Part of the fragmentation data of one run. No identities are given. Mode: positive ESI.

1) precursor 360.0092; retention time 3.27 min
345.248 100
338.989 85
132.100 75
160.132 70
172.950 60
302.150 57
228.043 55
344.258 55
164.078 51
89.108 48
182.080 48
338.907 48
123.020 46
148.091 45

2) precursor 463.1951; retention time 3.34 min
189.054 100
275.146 59
463.199 51
190.052 15
258.123 15
275.105 13
255.108 13
161.058 12
233.143 10
159.091 10
299.141 9
186.128 9
193.096 9
259.131 9

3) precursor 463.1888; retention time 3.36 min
463.186 100
189.053 29
275.147 21
258.121 6
190.056 4
448.167 3
115.055 3
277.157 3
162.066 3
276.138 2
447.857 2
270.240 2
461.266 2
133.091 2

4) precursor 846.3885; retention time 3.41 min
433.172 100
434.174 33
846.391 16
435.196 7
629.625 5
367.411 5
493.051 5
687.062 5
569.188 5
226.151 4
637.806 4
728.937 4

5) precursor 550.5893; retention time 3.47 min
550.587 100
177.052 26
189.057 22
171.047 16
539.993 15
242.969 13
265.144 13
548.283 13
194.170 12
286.025 12
462.682 12
266.993 11
484.144 11
488.252 11

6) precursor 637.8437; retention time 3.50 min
229.154 100
583.308 21
230.157 21
355.160 14
545.307 13
584.307 13
358.197 12
593.321 10
185.165 10
213.159 10
226.119 9
333.156 8
517.315 8
523.767 6

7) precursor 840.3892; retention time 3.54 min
840.391 100
86.099 21
129.100 18
224.065 17
136.075 15
299.134 10
836.464 10
824.432 9
130.097 9
214.118 9
293.132 9
283.131 9
242.059 8
220.067 8

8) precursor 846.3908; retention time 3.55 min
846.391 100
840.706 27
129.104 21
544.166 19
438.098 16
184.068 15
265.129 14
137.080 13
214.119 13
359.171 13
705.659 13
299.081 12
494.145 12
631.368 12

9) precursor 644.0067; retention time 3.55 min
640.990 100
293.124 68
352.096 68
136.075 62
581.299 57
311.157 54
464.200 54
418.116 49
430.252 49
582.023 49
415.317 46
239.102 44
574.463 44
637.774 44

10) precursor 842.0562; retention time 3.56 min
840.388 100
840.052 71
136.076 12
86.100 10
244.163 9
87.059 9
88.041 8
129.102 7
842.056 5
239.082 5
839.931 4
132.079 4
834.371 4

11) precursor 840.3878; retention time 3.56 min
840.389 100
136.075 7
129.102 5
184.066 5
86.099 4
87.059 3
244.164 3
88.042 3
214.117 2
224.064 2
239.079 2
277.096 1
835.375 1
242.059 1

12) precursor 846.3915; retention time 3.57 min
846.389 100
87.057 37
86.099 24
844.430 22
129.103 20
472.248 19
842.045 16
242.180 15
455.242 15
245.167 14
167.040 14
842.744 14
278.154 14
455.142 12

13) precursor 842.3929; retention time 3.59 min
840.389 100
840.723 93
840.055 66
129.102 12
136.075 10
86.098 7
244.166 7
88.042 5

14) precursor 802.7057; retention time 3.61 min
802.703 100
136.073 44
129.103 28
180.073 25
793.355 21
385.195 21
242.184 18
792.883 18
86.098 17
206.989 17
435.933 17
621.952 16
710.711 16
140.146 15

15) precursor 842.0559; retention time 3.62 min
840.391 100
840.054 67
129.102 11
136.077 9
88.041 9
87.057 7
86.098 5
244.165 4

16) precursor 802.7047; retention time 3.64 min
802.704 100
136.075 33
244.166 20
793.037 19
129.102 18
793.392 16
140.143 14
185.049 14
622.034 14
86.098 13
260.138 12
686.283 12
114.037 12
341.150 11

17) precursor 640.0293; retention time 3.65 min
640.032 100
631.521 17
86.097 16
207.068 16
129.104 16
166.061 15
614.232 15
88.041 14
602.031 14
539.654 13
426.248 13
632.320 12
185.039 11
229.151 11

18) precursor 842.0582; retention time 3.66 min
840.389 100
840.053 67
86.099 8
129.102 7
136.076 7
87.057 5
88.041 5
842.060 4

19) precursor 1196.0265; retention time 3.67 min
1196.021 100
129.104 18
613.282 18
1131.975 14
184.068 11
136.079 11
332.099 11
419.129 11
472.201 10
1132.503 9
1182.018 9
474.173 9
1140.053 9
199.075 8

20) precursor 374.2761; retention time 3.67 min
355.261 100
337.250 25
107.085 18
121.101 17
247.164 15
356.260 15
229.155 15
319.232 12
349.020 10
340.675 10
145.103 9
213.152 9
133.104 8
135.116 8

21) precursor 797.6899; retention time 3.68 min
129.101 100
797.690 50
136.076 46
788.023 18
789.027 17
788.698 16
788.357 14
86.098 12
116.074 7
130.101 7
789.341 6
88.041 6
87.057 6
743.339 6

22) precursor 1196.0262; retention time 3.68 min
1196.026 100
242.183 20
129.102 14
1182.028 10
622.021 9
308.106 9
1139.504 9
200.051 8
568.261 8
585.271 8
613.282 8
1138.992 8
995.880 7
313.125 7

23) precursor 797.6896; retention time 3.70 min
129.102 100
797.689 58
136.077 46
788.355 26
788.015 20
130.107 12
86.097 11
788.696 10
242.180 9
257.091 8
789.032 6
299.140 6
792.706 6
184.073 5

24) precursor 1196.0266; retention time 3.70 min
1196.026 100
129.102 30
613.283 13
1139.501 7
381.160 7
1131.521 7
564.295 7
1075.441 7
1125.013 6
973.452 5
356.101 5
1181.516 5
263.084 5
525.215 5

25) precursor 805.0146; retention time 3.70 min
802.377 100
802.045 56
802.705 44
129.104 25
803.381 23
803.031 23
86.099 22
793.035 20
805.021 16
136.074 15
732.330 11
184.066 9
477.148 8
802.224 8

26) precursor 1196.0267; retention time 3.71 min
1196.025 100
129.103 20
356.103 7
1182.035 6
341.130 6
242.184 5
253.094 5
585.302 4
527.232 4
300.141 4
1131.981 4
471.263 3
456.149 3
1188.018 3

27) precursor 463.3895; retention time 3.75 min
463.392 100
446.368 12
412.318 10
427.362 10
430.326 10
395.321 9
229.162 9
248.002 8
429.336 8
413.345 8
444.662 8
183.157 8
314.042 8
454.702 8

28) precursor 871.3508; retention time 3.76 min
871.351 100
177.054 29
487.103 17
407.108 15
345.048 13
868.383 13
187.117 12
571.002 12
538.841 12
201.016 11
469.485 11
504.124 11
568.140 11
854.737 11

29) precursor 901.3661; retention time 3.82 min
901.367 100
323.091 5
885.338 5
898.401 5
899.383 5
300.136 4
622.042 4
297.130 4
363.064 3
609.217 3
340.147 3
425.015 3
608.231 3
641.401 3

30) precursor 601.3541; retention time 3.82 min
503.385 100
485.371 39
504.397 34
486.388 18
505.391 11
147.108 10
334.708 8
299.138 8
211.146 8
496.209 8
233.124 8
334.108 7
477.047 7
545.172 7

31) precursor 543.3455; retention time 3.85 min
445.378 100
446.381 29
463.390 12
427.363 11
464.389 6
410.342 5
447.384 5
428.363 4

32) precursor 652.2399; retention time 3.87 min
189.055 100
464.190 61
465.191 30
258.124 27
190.058 25
189.030 22
275.155 20
191.079 18
652.231 18
161.055 18
649.334 13
222.096 11
337.102 10
454.136 9

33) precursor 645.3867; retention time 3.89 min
415.317 100
433.334 41
397.311 33
622.028 32
295.235 30
181.049 29
417.148 29
434.348 28
83.988 26
335.760 26
636.865 26
213.157 24
365.272 22
189.159 21

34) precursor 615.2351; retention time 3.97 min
615.236 100
177.055 94
439.186 54
323.093 23
145.028 23
245.935 21
178.054 20
247.924 18
290.924 17
411.205 16
256.056 16
411.222 16
440.193 16
595.328 15

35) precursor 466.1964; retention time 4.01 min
466.197 100
397.314 19
199.088 16
378.144 14
332.133 13
163.084 12
415.315 12
285.116 12
407.174 11
324.100 11
433.732 11
440.201 11
346.156 11
374.035 11

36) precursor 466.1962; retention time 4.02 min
466.197 100
175.088 11
378.141 9
86.100 9
213.103 8
316.120 8
406.222 8
251.182 8
379.289 8
362.994 7
406.166 7
318.086 7
430.291 7
163.088 6

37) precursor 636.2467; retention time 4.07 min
189.054 100
448.197 63
115.055 23
461.319 22
173.065 16
449.201 16
171.042 15
191.056 15
204.083 13
520.504 13
576.604 13
337.102 13
463.242 13
518.749 12

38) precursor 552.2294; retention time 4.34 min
529.215 100
413.236 41
511.204 39
395.227 29
493.193 27
530.220 24
431.249 22
414.241 22
512.209 12
531.219 12
494.198 7
431.212 7
269.104 7
415.244 5

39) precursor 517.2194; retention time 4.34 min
142.938 100
517.219 92
357.279 23
177.057 20
514.307 19
177.109 18
507.870 12
363.300 11
470.103 11
515.394 11
130.133 10
304.317 10
160.952 10
498.598 10

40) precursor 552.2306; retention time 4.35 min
529.215 100
413.235 46
511.203 39
530.218 32
431.246 27
493.195 23
395.225 23
432.244 11
414.239 9
396.229 9
547.227 9
531.215 8
494.196 8
449.259 7

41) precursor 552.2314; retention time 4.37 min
529.213 100
413.237 45
511.204 31
493.192 27
530.219 25
395.226 18
431.242 14
531.218 11
414.238 10
449.261 8
512.204 8
494.197 8
432.250 6
396.228 5

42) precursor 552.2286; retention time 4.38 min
529.213 100
413.236 37
511.203 28
530.216 26
395.221 26
493.197 22
431.246 17
512.203 14
414.237 10
494.196 10
531.220 10
432.246 9
396.234 9
449.263 7

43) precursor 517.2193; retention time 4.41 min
142.938 100
517.218 35
160.953 17
514.392 15
437.256 8
113.098 7
135.125 7
144.933 7
456.214 7
144.087 6
153.052 6
384.251 6
426.201 6
233.147 6

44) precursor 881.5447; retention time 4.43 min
373.272 100
355.260 78
409.295 76
374.275 30
410.302 22
356.266 19
391.285 19
411.300 15
161.131 12
159.118 12
357.276 11
337.248 9
147.116 9
801.612 6

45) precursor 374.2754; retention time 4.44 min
355.265 100
357.276 72
337.256 26
161.132 25
356.261 21
374.277 21
358.284 19
159.117 16
135.117 14
275.196 14
149.134 13
109.100 13
213.159 13
254.201 12

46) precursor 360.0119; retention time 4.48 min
358.281 100
357.281 18
284.106 16
134.102 15
95.087 15
340.263 13
344.069 13
213.136 12
339.805 12
179.073 11
210.900 11
294.073 11
85.032 11
165.089 10

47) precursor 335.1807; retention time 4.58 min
335.183 100
305.135 44
324.097 23
95.090 22
109.031 22
331.217 22
304.094 19
107.087 18
326.176 18
294.094 17
323.114 17
327.144 17
159.965 16
183.001 15

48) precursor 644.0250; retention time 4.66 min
357.281 100
359.692 85
194.051 79
443.249 79
641.303 79
533.172 71
176.988 65
203.100 65
452.171 63
121.989 60
512.357 60
209.127 58
395.467 58
573.272 58

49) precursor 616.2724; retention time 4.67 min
383.329 100
511.201 60
413.239 39
289.943 35
384.334 35
245.934 33
246.917 32
540.006 28
512.214 28
248.915 28
274.930 26
529.211 23
395.224 22
401.342 22

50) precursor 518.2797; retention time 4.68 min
467.266 100
431.246 54
449.256 51
495.263 48
413.236 32
463.285 29
468.269 25
496.265 21
383.331 18
485.284 15
395.223 15
432.252 13
450.259 12
481.278 11

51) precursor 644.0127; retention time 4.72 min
644.007 100
641.029 18
602.015 15
529.643 12
471.316 10
179.067 10
573.275 9
277.013 9
130.063 9
373.225 9
293.211 9
641.485 8
367.338 8
425.968 8

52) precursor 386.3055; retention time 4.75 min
384.378 100
109.102 89
384.268 63
235.206 62
165.161 58
183.167 58
111.111 51
95.085 50
326.179 49
101.041 47
147.113 47
289.998 47
123.118 43
241.187 43

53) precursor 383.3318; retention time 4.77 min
383.330 100
95.088 30
365.353 27
381.200 20
116.066 19
349.091 16
254.198 16
301.242 15
339.069 14
84.016 13
165.165 13
189.049 13
207.951 13
99.044 13

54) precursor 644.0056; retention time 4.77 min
644.006 100
640.996 20
213.958 16
210.892 14
86.099 12
602.013 12
531.963 12
489.281 12
507.291 12
141.093 11
386.257 11
108.958 10
437.052 10
450.458 10

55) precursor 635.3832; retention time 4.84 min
635.380 100
460.349 37
459.343 25
345.139 15
180.928 12
168.075 12
632.335 10
86.097 10
492.675 10
633.369 10
122.060 9
305.899 9
459.225 9
552.493 9

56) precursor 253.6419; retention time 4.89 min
233.130 100
224.125 97
242.134 31
215.122 27
206.108 16
201.122 12
178.109 11
245.139 11
93.073 11
181.090 11
187.105 9
173.066 9
150.975 9
170.097 8

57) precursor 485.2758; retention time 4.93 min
162.112 100
312.258 18
163.112 16
313.267 16
164.114 16
426.191 15
392.976 11
405.075 10
419.152 10
426.503 10
477.974 10
202.073 10
114.037 9
190.021 9

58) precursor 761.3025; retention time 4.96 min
475.165 100
299.143 83
184.070 58
476.180 35
207.068 30
369.117 20
360.442 18
197.106 17
300.143 16
254.141 14
296.765 14
457.152 13
125.000 12
274.036 12

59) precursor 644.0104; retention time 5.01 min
644.016 100
640.997 16
543.234 11
641.495 10
163.011 10
98.996 9
542.711 8
154.930 7
241.076 7
310.921 7
275.196 7
122.106 7
545.335 7
640.381 7

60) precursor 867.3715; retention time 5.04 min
453.168 100
454.166 18
455.176 11
437.198 10
454.118 6
434.188 5
573.689 5
112.050 4
859.866 4
471.181 4
121.103 4

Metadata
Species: Homo sapiens
Acquired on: impact
Study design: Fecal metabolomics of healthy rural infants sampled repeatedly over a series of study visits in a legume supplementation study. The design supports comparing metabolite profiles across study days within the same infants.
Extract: ethanol-water (9:1)
Material: feces
Clinical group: healthy
Time: day 6
Method: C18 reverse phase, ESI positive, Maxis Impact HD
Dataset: Malawi Legume Study
MassIVE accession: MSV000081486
